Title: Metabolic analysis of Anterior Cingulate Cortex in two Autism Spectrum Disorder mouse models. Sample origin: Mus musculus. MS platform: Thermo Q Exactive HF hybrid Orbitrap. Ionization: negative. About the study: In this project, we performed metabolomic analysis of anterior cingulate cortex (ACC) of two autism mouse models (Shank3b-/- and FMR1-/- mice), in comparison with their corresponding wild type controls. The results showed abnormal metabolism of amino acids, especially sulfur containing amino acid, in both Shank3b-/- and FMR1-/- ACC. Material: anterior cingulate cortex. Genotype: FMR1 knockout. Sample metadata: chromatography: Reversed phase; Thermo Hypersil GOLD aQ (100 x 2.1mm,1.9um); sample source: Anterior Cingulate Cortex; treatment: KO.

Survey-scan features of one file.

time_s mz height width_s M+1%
581 851.331 2.0e5 4 -
581 962.856 2.0e5 7 -
581 851.719 1.9e5 3 -
582 851.485 5.1e5 3 -
582 885.706 3.4e5 4 -
582 885.665 3.1e5 2 -
582 851.447 3.0e5 6 -
582 885.626 2.8e5 5 -
582 885.504 2.4e5 3 -
582 885.424 2.1e5 5 -
582 235.040 1.8e5 5 -
582 818.392 1.6e5 2 -
582 264.910 1.3e5 246 -
582 922.485 4.8e5 2 -
582 115.944 3.6e5 6 -
582 819.986 3.2e5 2 -
582 790.664 2.7e5 3 -
582 819.801 2.6e5 3 84
582 116.952 2.3e5 6 -
582 609.314 1.5e5 4 -
582 820.098 1.4e5 8 -
582 160.973 1.3e5 13 -
582 790.559 2.3e5 7 -
582 885.784 1.9e5 5 -
582 885.907 1.8e5 5 -
582 921.734 1.4e5 5 -
582 820.207 1.2e5 4 -
583 885.545 3.8e5 6 -
583 1006.393 2.4e5 4 -
583 737.888 1.4e5 3 -
583 432.182 6.2e5 5 25
583 763.262 2.4e5 3 -
583 885.825 1.9e5 3 -
583 763.296 1.7e5 3 -
583 115.916 1.5e5 15 -
583 1322.554 1.5e5 4 153
583 1054.413 1.4e5 4 -
583 922.356 1.3e5 6 -
584 790.593 2.7e5 4 -
584 1341.528 2.4e5 4 123
